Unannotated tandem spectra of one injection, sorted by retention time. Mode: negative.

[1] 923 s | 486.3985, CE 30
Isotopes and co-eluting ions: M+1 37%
DOMINANT (>60%)	92.1102
MAJOR (25-60%)	134.8310	377.9952
MINOR (5-25%)	73.9203	99.0355

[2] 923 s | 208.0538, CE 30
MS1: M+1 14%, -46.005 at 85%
DOMINANT (>60%)	73.0288	161.0453
MINOR (5-25%)	59.0130	89.0237	135.9320	162.0487	165.0649	166.0619	181.0023

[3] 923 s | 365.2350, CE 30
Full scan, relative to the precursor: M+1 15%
DOMINANT (>60%)	365.2348
MINOR (5-25%)	59.0132	85.1058	164.0121	297.2451

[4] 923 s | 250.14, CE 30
DOMINANT (>60%)	112.9856
MINOR (5-25%)	113.9888
TRACE (<5%)	114.9896

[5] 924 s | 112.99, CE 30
DOMINANT (>60%)	68.9951
TRACE (<5%)	84.9900

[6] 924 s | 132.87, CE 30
DOMINANT (>60%)	132.8675
MINOR (5-25%)	115.0039
TRACE (<5%)	68.9947	71.0130	112.9858

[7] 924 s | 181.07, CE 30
DOMINANT (>60%)	112.9854
MINOR (5-25%)	89.0237	101.0240	181.0720
TRACE (<5%)	59.0131	71.0132	86.9859	113.9891

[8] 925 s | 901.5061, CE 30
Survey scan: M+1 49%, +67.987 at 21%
DOMINANT (>60%)	112.9856	241.0115	255.2335	279.2330
MAJOR (25-60%)	152.9956	391.2267	553.2752	833.5206
MINOR (5-25%)	78.9582	223.0013	280.2364	297.0374	492.2570	834.5284
TRACE (<5%)	189.9628

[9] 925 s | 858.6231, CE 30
DOMINANT (>60%)	279.2330
MAJOR (25-60%)	311.2962
MINOR (5-25%)	168.0432	280.2350	281.2471	307.2647
TRACE (<5%)	78.9584	118.1205	152.9953	153.1351	241.0115	536.3663	699.6550

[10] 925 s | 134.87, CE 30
DOMINANT (>60%)	115.0208

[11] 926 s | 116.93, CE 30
DOMINANT (>60%)	116.9284
MINOR (5-25%)	73.0289	99.9254
TRACE (<5%)	59.0130	89.0136

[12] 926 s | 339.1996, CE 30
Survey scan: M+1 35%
DOMINANT (>60%)	339.2002
TRACE (<5%)	175.1316	178.1987	196.2421	241.1856	241.7873

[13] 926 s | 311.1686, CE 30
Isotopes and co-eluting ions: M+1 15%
DOMINANT (>60%)	311.1691
MINOR (5-25%)	74.0242	161.1232	174.9571	279.9316
TRACE (<5%)	108.9514	114.8389	147.0164	235.9368

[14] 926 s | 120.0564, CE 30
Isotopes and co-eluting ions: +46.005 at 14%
DOMINANT (>60%)	61.9876	120.0569
MINOR (5-25%)	59.0130	67.9767	71.0130	85.1216	109.1384

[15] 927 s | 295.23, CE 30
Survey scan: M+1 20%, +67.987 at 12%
DOMINANT (>60%)	295.2267
MINOR (5-25%)	59.0130	251.2391	277.2178
TRACE (<5%)	71.0131	91.9751	112.9855	127.9750	230.9858	242.1788

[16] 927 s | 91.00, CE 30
DOMINANT (>60%)	63.0052

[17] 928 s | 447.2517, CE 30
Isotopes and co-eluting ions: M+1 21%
DOMINANT (>60%)	279.2329
MINOR (5-25%)	280.2366
TRACE (<5%)	167.0119

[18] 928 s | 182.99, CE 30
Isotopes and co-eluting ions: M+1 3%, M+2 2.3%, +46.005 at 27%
DOMINANT (>60%)	112.9854
MAJOR (25-60%)	68.9951

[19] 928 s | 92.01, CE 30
DOMINANT (>60%)	65.0136
MAJOR (25-60%)	69.2704	80.1877	89.4926

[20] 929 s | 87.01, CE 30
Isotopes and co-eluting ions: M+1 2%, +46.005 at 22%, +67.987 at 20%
DOMINANT (>60%)	87.0084
MINOR (5-25%)	74.0163

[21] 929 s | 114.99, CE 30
DOMINANT (>60%)	68.9950	69.9982
MINOR (5-25%)	67.9796	71.0131	71.0496	89.0141

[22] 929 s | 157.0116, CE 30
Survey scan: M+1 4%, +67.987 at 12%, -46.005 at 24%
DOMINANT (>60%)	89.0240

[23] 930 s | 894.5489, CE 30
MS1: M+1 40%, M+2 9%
DOMINANT (>60%)	112.9855
TRACE (<5%)	279.2356	425.2086	598.8848	855.1278

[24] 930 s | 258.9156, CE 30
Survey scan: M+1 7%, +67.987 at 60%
DOMINANT (>60%)	146.9391
MAJOR (25-60%)	102.9483
MINOR (5-25%)	80.9508	81.0937	96.9691

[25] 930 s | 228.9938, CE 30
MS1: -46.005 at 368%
DOMINANT (>60%)	112.9855
MAJOR (25-60%)	182.9890
MINOR (5-25%)	68.9950	132.9917

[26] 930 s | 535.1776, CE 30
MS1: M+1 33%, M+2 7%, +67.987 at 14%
DOMINANT (>60%)	98.9716	469.1686
MINOR (5-25%)	53.0224	60.8953	95.0541	96.9762	96.9921	295.8271	449.1609

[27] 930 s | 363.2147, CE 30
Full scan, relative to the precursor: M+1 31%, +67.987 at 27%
DOMINANT (>60%)	295.2268
MINOR (5-25%)	92.1110	98.9716	296.2302
TRACE (<5%)	62.9244	71.0494	224.7852	303.3764

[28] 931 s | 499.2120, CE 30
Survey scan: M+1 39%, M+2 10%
DOMINANT (>60%)	295.2271
MAJOR (25-60%)	66.0475	302.8204	315.7765

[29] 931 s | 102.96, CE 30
DOMINANT (>60%)	59.0130	59.1302	59.2769	71.1528	74.9611	87.4370

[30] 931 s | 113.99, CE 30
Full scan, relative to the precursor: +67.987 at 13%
DOMINANT (>60%)	68.9951
TRACE (<5%)	69.9983	84.9904

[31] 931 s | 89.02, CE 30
DOMINANT (>60%)	89.0238
MINOR (5-25%)	59.0130
TRACE (<5%)	62.0675	71.0128	74.9848

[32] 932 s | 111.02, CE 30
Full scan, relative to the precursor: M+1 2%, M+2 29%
DOMINANT (>60%)	59.0131
MINOR (5-25%)	111.0197

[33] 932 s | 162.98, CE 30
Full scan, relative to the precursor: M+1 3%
DOMINANT (>60%)	118.9927
TRACE (<5%)	67.8898	78.9585

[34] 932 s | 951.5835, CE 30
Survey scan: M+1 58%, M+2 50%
DOMINANT (>60%)	67.0283	99.0839	105.8921	154.9414	255.2338	279.2315	280.9089	840.8869

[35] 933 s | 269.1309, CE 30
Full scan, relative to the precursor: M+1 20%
DOMINANT (>60%)	62.9635	269.1313
TRACE (<5%)	155.0702	197.0740

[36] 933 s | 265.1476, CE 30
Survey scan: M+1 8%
DOMINANT (>60%)	265.1474
MINOR (5-25%)	61.9874	96.9595	112.9857
TRACE (<5%)	79.0615	92.1103

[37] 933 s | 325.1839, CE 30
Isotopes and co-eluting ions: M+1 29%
DOMINANT (>60%)	325.1844
TRACE (<5%)	83.0409	85.0593	165.1674	204.1138

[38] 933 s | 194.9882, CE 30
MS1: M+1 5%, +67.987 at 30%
DOMINANT (>60%)	130.9926
MAJOR (25-60%)	181.0023
MINOR (5-25%)	128.0352
TRACE (<5%)	59.0083	131.9965

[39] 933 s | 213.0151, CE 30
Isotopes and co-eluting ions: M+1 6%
DOMINANT (>60%)	197.9914
MAJOR (25-60%)	213.0150
MINOR (5-25%)	168.9893
TRACE (<5%)	112.9853	171.1180

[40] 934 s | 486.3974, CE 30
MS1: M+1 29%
DOMINANT (>60%)	56.9182	279.3133	285.8228	292.1780	334.4037	415.7787

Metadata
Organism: Zea mays
Acquired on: Thermo Q Exactive Orbitrap
Run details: material: Maize kernel; treatment: control temperature (normal day / normal night); time: 16 days after pollination; method: negative mode; chromatography: Reversed phase; ACE Excel 2 C18-PFP (100 x 2.1mm, 2um)
Project: 2014 Biotron Experiment Metabolites
Accession: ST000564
